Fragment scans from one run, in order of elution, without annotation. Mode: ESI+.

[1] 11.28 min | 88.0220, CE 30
peak_mz	56.050	60.081	68.050	69.071	70.066	71.050	72.999
Intensity	4	3	2	7	100	2	10

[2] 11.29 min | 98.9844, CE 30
peak_mz	55.055	58.029	70.066	71.050	80.975	82.030	83.086	98.985
Intensity	1	1	1	1	1	1	1	100

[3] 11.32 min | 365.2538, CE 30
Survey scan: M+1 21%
peak_mz	57.071	58.066	59.050	97.065	99.044	101.060	113.060	135.080	140.144	320.196	321.200
Intensity	2	7	2	3	2	3	3	2	4	100	10

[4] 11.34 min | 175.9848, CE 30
peak_mz	74.938	84.960	88.022	89.026	98.960	114.957	115.964	116.972	117.980	130.033	131.036	132.967	143.959	161.969
Intensity	2	11	100	3	2	19	9	11	17	86	6	7	3	5

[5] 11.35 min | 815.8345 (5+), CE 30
peak_mz	416.214	709.875	710.126	830.430	837.442	865.963	866.204	906.486	913.515	955.835	956.172	956.508	1083.597	1154.602
Intensity	81	75	61	68	72	100	72	63	57	83	64	56	69	57

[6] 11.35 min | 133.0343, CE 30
peak_mz	56.943	72.938	74.954	86.097	88.022	88.969	90.948	93.071	104.964	105.071	106.074	118.942
Intensity	5	3	3	4	10	4	4	9	7	100	4	4

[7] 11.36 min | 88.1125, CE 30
peak_mz	56.050	60.082	68.050	69.071	70.066	71.050	72.082	72.999
Intensity	5	3	3	3	100	3	2	11

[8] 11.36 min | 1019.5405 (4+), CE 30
peak_mz	416.213	988.511	1050.214	1077.566	1083.258	1083.595	1083.892	1116.254	1116.605	1116.912	1154.272	1154.594	1260.668	1292.681
Intensity	100	54	38	38	41	57	44	47	45	41	43	57	46	43

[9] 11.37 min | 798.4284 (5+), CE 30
peak_mz	812.698	911.502	944.612	955.835	1048.896	1084.240	1118.272	1162.606	1262.156	1687.394	1953.228	2052.045	3400.896	3719.863
Intensity	82	72	71	100	68	76	68	87	70	66	65	73	68	70

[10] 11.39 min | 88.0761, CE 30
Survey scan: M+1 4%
peak_mz	56.050	60.082	68.050	69.071	70.066	71.050	72.999	88.076
Intensity	1	1	1	2	30	1	3	100

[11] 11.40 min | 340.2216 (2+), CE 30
peak_mz	57.035	58.066	59.050	81.071	98.097	99.081	113.060	116.071	125.097	142.122	158.117	159.121	176.129	193.122
Intensity	5	4	7	4	14	5	12	19	10	7	100	8	11	6

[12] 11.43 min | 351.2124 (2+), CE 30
peak_mz	58.066	70.124	72.082	98.097	113.060	116.071	158.117	159.121	334.214	335.213	351.214	423.236	544.312	545.312
Intensity	8	12	13	27	13	46	90	10	100	9	27	13	93	28

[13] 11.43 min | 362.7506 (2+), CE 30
peak_mz	70.503	88.076	97.065	98.097	99.045	101.060	113.060	115.076	116.071	123.080	125.097	127.076	157.087	158.117
Intensity	27	16	23	13	34	15	26	12	17	12	13	14	13	100

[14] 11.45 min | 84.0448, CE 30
peak_mz	55.055	56.050	59.087	71.952	81.107	84.045
Intensity	19	20	1	1	1	100

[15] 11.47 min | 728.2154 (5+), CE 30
peak_mz	295.132	358.124	471.211	670.430	674.948	747.974	761.383	761.882	780.196	802.921	808.474	811.906	812.412	859.521
Intensity	68	100	33	17	17	18	28	17	24	18	18	39	28	17

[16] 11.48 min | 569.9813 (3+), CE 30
peak_mz	120.080	175.118	183.150	186.088	324.178	324.682	437.216	550.297	647.350	648.351	705.412	797.960	798.451	801.434
Intensity	23	41	13	27	20	14	25	22	100	29	22	23	13	13

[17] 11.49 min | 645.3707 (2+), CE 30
peak_mz	114.055	186.088	229.154	230.158	299.135	517.298	801.438	920.522	948.517	991.606	1033.585	1034.591	1061.592	1062.605
Intensity	7	16	100	9	8	7	8	12	16	8	41	23	21	9

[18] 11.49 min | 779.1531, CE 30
peak_mz	564.004	661.403	661.913	662.419	676.380	700.410	725.928	726.425	726.931
Intensity	23	61	56	20	19	19	100	66	28

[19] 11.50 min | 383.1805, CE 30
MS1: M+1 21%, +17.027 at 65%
peak_mz	57.035	59.050	87.045	101.060	102.055	103.059	115.075	123.082	134.097	148.039	206.082	207.085
Intensity	5	26	3	2	100	3	2	3	3	24	90	8

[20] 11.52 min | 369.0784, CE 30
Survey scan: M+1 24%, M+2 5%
peak_mz	59.050	109.101	123.044	153.001	197.060	199.967	257.095	261.021	262.024	275.037	276.043	288.113	369.078
Intensity	2	2	4	4	3	2	3	100	6	34	3	3	62

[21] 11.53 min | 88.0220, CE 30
peak_mz	56.050	69.071	70.066	72.999
Intensity	6	8	100	14

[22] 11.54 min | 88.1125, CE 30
peak_mz	56.050	60.081	68.050	69.071	70.066	71.069	72.045	72.999
Intensity	5	3	2	3	100	3	2	13

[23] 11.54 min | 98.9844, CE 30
peak_mz	55.055	70.066	71.050	72.045	81.071	83.086	98.985
Intensity	1	1	1	1	1	1	100

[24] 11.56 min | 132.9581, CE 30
peak_mz	56.943	72.938	74.954	86.097	88.022	88.969	91.054	93.071	104.964	105.071	106.074	118.942
Intensity	7	3	2	5	14	4	3	9	8	100	3	2

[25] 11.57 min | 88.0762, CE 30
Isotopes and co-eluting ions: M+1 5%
peak_mz	56.050	60.082	69.071	70.066	72.999	88.076
Intensity	1	1	1	28	3	100

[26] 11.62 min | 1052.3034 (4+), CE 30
peak_mz	309.154	314.151	416.213	970.005	988.872	1116.607	1154.267	1154.600	1260.668	1292.681	1293.034	1293.343	1293.696	1674.387
Intensity	44	99	100	43	35	63	56	66	41	52	44	42	53	36

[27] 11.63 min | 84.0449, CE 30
peak_mz	53.039	55.055	56.050	60.953	70.896	71.952	84.045
Intensity	1	20	21	1	1	1	100

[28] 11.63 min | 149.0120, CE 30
peak_mz	84.960	91.081	106.992
Intensity	100	17	17

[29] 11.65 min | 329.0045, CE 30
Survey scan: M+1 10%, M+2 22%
peak_mz	98.985	174.993	176.990
Intensity	100	11	4

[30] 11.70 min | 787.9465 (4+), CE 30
peak_mz	671.384	727.916	728.419	728.920	855.496	855.822	856.155	898.514	937.198	937.511	974.871	975.211	975.526	975.866
Intensity	35	98	58	31	33	47	26	36	27	33	65	100	81	44

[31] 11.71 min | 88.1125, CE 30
peak_mz	56.050	69.071	70.066	72.045	72.999
Intensity	6	3	100	3	12

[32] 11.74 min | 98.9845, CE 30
peak_mz	55.055	58.030	69.034	70.066	71.050	81.071	83.086	88.010	98.985
Intensity	1	1	1	1	1	1	1	1	100

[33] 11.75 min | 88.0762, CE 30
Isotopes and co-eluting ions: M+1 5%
peak_mz	56.050	60.082	69.071	70.066	71.050	72.999	88.076
Intensity	1	1	1	28	1	3	100

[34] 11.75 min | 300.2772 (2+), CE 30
peak_mz	58.066	123.117	140.144	141.147	263.734	264.234	300.276	321.275	347.289	348.285	460.411	461.415	486.425	487.433
Intensity	100	3	66	6	20	8	30	8	3	8	61	19	23	7

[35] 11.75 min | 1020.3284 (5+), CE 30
peak_mz	558.268	704.063	721.350	887.429	1051.479	1068.498	1069.066	1069.559	1070.090	1175.147	1175.648	1176.184	1284.346	1482.805
Intensity	78	84	79	99	89	75	97	84	68	100	86	81	77	81

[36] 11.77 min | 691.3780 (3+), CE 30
peak_mz	166.087	200.072	221.092	228.135	230.151	246.077	263.101	280.129	325.187	396.226	414.240	513.299	593.328	715.397
Intensity	81	59	45	58	56	100	86	80	58	60	68	55	50	51

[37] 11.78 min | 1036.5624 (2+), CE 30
peak_mz	228.135	230.151	263.102	280.129	299.173	325.188	396.224	414.239	513.299	715.391	828.461	852.461	965.549	1128.629
Intensity	39	56	22	37	31	51	79	100	51	34	30	30	30	23

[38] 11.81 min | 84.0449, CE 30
peak_mz	53.003	55.055	56.050	56.966	79.980	84.045
Intensity	1	17	19	1	1	100

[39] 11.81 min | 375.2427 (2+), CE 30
peak_mz	58.066	70.899	74.097	83.050	88.076	97.065	98.097	113.060	115.076	116.107	127.076	140.144	158.117	159.121
Intensity	39	5	4	100	5	6	6	10	7	21	9	29	72	5

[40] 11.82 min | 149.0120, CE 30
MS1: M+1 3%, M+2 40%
peak_mz	51.632	53.386	58.449	65.258	76.302	84.960	88.283
Intensity	14	13	14	12	14	100	17

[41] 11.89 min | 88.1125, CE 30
peak_mz	56.050	60.082	68.050	69.071	70.066	72.999
Intensity	5	3	2	3	100	12

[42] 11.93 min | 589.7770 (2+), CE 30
peak_mz	86.097	87.056	114.055	132.102	136.076	159.091	186.088	216.114	229.117	244.108	329.161	349.150	357.156	542.234
Intensity	62	15	22	12	33	100	14	19	12	25	18	21	15	32

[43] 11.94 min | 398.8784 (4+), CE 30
peak_mz	140.143	141.147	545.493	545.989	601.555	602.059	602.564	657.627	658.123	950.838	1062.953	1063.975	1175.076	1176.108
Intensity	100	10	10	6	13	13	5	7	6	10	15	8	8	10

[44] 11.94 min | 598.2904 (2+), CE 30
peak_mz	86.097	114.055	136.076	159.093	216.114	229.118	230.078	244.108	246.146	344.143	349.150	357.156	542.233	610.869
Intensity	74	22	27	100	19	25	16	30	16	15	26	19	40	19

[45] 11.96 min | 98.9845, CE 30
peak_mz	53.039	55.055	57.035	69.034	70.066	71.050	81.071	83.086	98.985
Intensity	1	1	1	1	1	2	2	1	100

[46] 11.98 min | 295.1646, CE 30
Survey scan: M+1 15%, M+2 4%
peak_mz	73.040	175.112	217.121	235.132	236.137	236.878	254.888
Intensity	9	3	5	100	7	4	3

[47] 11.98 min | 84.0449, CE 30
peak_mz	53.003	55.055	56.050	67.055	71.952	84.045
Intensity	1	16	21	1	1	100

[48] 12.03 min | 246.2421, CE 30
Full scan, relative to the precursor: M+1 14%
peak_mz	57.071	58.066	85.101	88.076	95.086	97.096	106.087	119.051	147.116	183.911	193.880	200.166	228.233	246.242
Intensity	1	1	1	2	1	1	1	1	1	1	1	1	2	100

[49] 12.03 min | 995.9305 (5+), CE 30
peak_mz	840.783	841.106	841.451	1089.098	1260.675	1261.170	1261.695	1271.349	1271.693	1272.037	1272.339	1457.782	1465.839	1466.798
Intensity	50	60	67	50	77	64	55	87	100	89	44	39	46	42

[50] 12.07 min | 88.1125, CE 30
peak_mz	56.050	60.081	69.071	70.066	71.070	72.045	72.999
Intensity	5	2	4	100	3	2	10

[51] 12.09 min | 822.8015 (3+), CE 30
peak_mz	217.155	243.098	342.165	471.212	703.728	704.056	704.396	870.476	885.002	1012.559	1013.055	1069.098	1069.590	1070.082
Intensity	42	100	55	22	58	33	45	23	22	28	38	41	43	31

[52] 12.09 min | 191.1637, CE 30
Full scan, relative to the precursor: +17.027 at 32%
peak_mz	57.071	59.050	93.037	100.113	113.964	127.957	128.951	135.083	145.101	145.967	146.962	148.113	163.978	173.096
Intensity	17	100	10	6	20	12	30	9	60	28	10	17	10	34

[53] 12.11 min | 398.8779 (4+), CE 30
peak_mz	140.143	141.147	447.755	545.493	601.552	602.059	657.611	658.121	950.838	1062.955	1063.967	1175.076	1176.070	1203.113
Intensity	100	10	5	11	23	17	8	13	11	15	14	8	7	6

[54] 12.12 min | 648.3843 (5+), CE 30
peak_mz	662.403	704.152	704.418	739.929	796.486	867.512	867.851	905.865	906.201	906.848	938.201	938.526	938.876	939.211
Intensity	71	46	42	48	41	35	39	40	52	42	66	96	100	54

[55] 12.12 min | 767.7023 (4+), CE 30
peak_mz	810.812	811.140	811.486	843.822	844.138	876.844	881.511	881.836	882.179	882.508	882.834	924.525	924.881	962.230
Intensity	13	20	24	12	22	12	55	100	61	24	16	21	14	12

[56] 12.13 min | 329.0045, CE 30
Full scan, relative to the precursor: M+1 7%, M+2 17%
peak_mz	98.985	174.993	176.990
Intensity	100	8	4

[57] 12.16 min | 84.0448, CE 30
peak_mz	55.055	56.050	56.966	67.055	71.952	84.045
Intensity	18	21	1	1	1	100

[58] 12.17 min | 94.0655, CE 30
peak_mz	53.039	61.029	67.055	91.055	94.066
Intensity	6	4	5	5	100

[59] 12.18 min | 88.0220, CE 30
peak_mz	56.050	60.082	69.071	70.066	71.050	72.999
Intensity	5	4	7	100	2	12

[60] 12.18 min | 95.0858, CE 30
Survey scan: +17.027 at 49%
peak_mz	55.055	67.055	71.066	84.084	95.086
Intensity	24	74	21	10	100

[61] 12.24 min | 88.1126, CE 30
peak_mz	56.051	58.066	60.082	69.071	70.066	72.045	72.999
Intensity	4	2	4	3	100	3	13

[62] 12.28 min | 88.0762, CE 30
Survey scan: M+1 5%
peak_mz	56.050	60.082	68.050	69.071	70.066	71.050	72.999	88.076
Intensity	2	1	1	2	28	1	3	100

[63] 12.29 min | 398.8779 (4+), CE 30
peak_mz	140.143	141.147	447.746	545.495	601.551	602.058	657.612	658.123	950.839	1062.953	1063.975	1088.996	1175.076	1176.108
Intensity	100	7	4	10	16	20	12	9	10	13	8	6	9	7

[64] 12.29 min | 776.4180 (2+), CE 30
peak_mz	120.081	183.150	186.089	211.146	281.114	509.289	565.838	622.363	622.871	948.513	1033.595	1034.615	1061.604	1062.594
Intensity	85	100	41	67	34	32	35	40	36	36	90	37	70	28

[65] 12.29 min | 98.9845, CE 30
peak_mz	55.055	56.050	58.029	69.034	70.066	71.050	72.045	80.975	83.087	98.985
Intensity	1	1	1	1	1	1	1	1	1	100

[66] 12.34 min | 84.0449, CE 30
peak_mz	55.055	56.050	56.966	58.049	68.025	84.045
Intensity	18	21	1	1	1	100

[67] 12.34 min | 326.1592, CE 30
peak_mz	57.071	89.060	98.985	109.101	123.080	163.113	169.087	174.994	223.076	235.132	236.137	263.130	264.133	326.163
Intensity	4	4	100	4	9	4	5	12	5	29	3	72	7	3

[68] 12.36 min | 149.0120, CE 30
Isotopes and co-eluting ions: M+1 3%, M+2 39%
peak_mz	84.961	121.029
Intensity	100	85

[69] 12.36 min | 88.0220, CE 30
peak_mz	56.051	60.082	69.071	70.066	71.050	72.999
Intensity	4	4	7	100	4	12

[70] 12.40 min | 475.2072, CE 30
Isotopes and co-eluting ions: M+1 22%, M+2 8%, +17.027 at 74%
peak_mz	57.035	59.050	89.060	99.081	108.046	117.092	134.097	136.040	148.039	194.082	195.086	206.082	207.085
Intensity	3	25	3	2	2	3	5	4	18	68	3	100	5

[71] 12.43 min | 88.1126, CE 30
peak_mz	56.050	60.082	69.071	70.066	71.069	72.082	72.999
Intensity	5	5	3	100	3	3	12

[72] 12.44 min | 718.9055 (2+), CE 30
peak_mz	120.081	183.149	186.088	211.145	376.221	509.289	565.827	566.323	920.504	948.512	1033.581	1034.595	1061.591	1062.613
Intensity	21	100	29	59	22	18	35	21	20	24	66	43	37	25

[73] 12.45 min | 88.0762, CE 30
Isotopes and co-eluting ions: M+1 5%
peak_mz	56.050	60.082	68.050	69.071	70.066	72.999	88.076
Intensity	1	1	1	1	28	3	100

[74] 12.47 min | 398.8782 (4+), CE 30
peak_mz	140.143	141.148	545.488	545.989	601.552	602.060	657.608	658.118	950.833	1062.951	1063.975	1175.084	1176.106	1202.084
Intensity	100	9	9	5	13	10	9	9	9	11	11	9	9	5

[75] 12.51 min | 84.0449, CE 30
peak_mz	53.039	55.055	56.050	56.966	67.055	71.952	84.045
Intensity	1	17	22	1	1	1	100

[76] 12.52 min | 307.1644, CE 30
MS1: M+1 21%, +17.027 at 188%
peak_mz	235.132	236.137	279.091
Intensity	100	7	2

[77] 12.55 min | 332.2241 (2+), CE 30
peak_mz	57.035	58.066	69.071	88.076	98.097	98.985	109.101	113.060	116.071	126.127	127.113	140.144	158.117	603.561
Intensity	10	62	8	9	11	11	12	15	17	27	9	55	100	9

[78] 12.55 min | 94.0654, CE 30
peak_mz	53.039	61.029	67.055	85.069	91.055	94.066
Intensity	6	4	6	2	2	100

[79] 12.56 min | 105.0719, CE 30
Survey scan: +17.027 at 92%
peak_mz	59.031	60.082	73.046	88.018	90.060	91.057	98.046	105.070
Intensity	8	18	56	7	8	100	7	64

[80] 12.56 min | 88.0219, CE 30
peak_mz	56.050	60.082	68.050	69.071	70.066	71.050	72.999
Intensity	4	4	3	6	100	2	12

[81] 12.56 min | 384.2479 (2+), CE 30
peak_mz	58.066	59.050	71.477	81.071	89.060	97.065	99.081	113.060	116.108	123.080	125.097	142.122	158.117	246.172
Intensity	26	87	18	15	100	17	12	15	19	13	15	49	46	30

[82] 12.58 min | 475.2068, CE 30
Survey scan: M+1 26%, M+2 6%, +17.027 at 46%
peak_mz	57.035	59.050	108.044	117.092	134.097	136.040	148.039	150.092	166.051	194.082	195.086	206.082	207.084
Intensity	5	35	3	5	3	9	17	3	2	99	4	100	6

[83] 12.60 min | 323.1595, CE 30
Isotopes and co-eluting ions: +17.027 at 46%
peak_mz	175.111	235.132	236.137
Intensity	4	100	8

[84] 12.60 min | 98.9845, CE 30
peak_mz	55.055	70.066	71.050	72.896	81.071	83.086	98.985
Intensity	2	1	1	1	1	2	100

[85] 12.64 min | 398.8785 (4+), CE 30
peak_mz	140.143	141.147	485.123	546.001	601.553	602.056	657.609	658.123	950.822	1062.956	1063.955	1089.985	1175.080	1176.108
Intensity	100	9	5	6	14	11	13	7	9	15	10	5	10	9

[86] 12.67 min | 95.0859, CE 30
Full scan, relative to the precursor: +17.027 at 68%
peak_mz	55.055	60.967	67.055	95.086
Intensity	29	12	83	100

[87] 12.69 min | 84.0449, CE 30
peak_mz	53.003	55.055	56.050	56.966	71.952	84.045
Intensity	1	18	23	1	1	100

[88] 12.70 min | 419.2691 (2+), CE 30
peak_mz	59.050	71.086	83.050	85.102	89.060	98.097	113.060	116.071	127.076	149.023	158.117	159.121	398.255	416.264
Intensity	9	18	100	9	7	8	5	13	8	13	79	5	5	9

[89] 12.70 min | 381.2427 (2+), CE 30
peak_mz	55.055	72.082	83.050	84.053	89.061	98.097	113.060	115.076	116.108	127.076	158.117	159.122	398.256	416.264
Intensity	2	6	100	4	2	7	4	5	15	8	62	5	3	2

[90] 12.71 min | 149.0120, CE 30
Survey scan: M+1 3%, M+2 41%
peak_mz	56.012	84.961
Intensity	18	100

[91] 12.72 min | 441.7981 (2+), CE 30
peak_mz	70.613	72.082	83.050	87.044	98.098	113.060	115.076	116.108	123.082	127.076	158.117	159.121	398.254	742.417
Intensity	7	8	34	4	10	5	5	19	4	7	100	9	4	4

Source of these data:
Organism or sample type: Homo sapiens
Acquired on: Agilent 6545 QTOF
Preparation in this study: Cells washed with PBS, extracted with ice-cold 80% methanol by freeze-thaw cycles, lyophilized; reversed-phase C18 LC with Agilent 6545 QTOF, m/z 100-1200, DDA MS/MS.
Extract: 80% methanol
Genotype: control (empty vector)
Material: breast cancer cells
Strain: MDA-MB-231
This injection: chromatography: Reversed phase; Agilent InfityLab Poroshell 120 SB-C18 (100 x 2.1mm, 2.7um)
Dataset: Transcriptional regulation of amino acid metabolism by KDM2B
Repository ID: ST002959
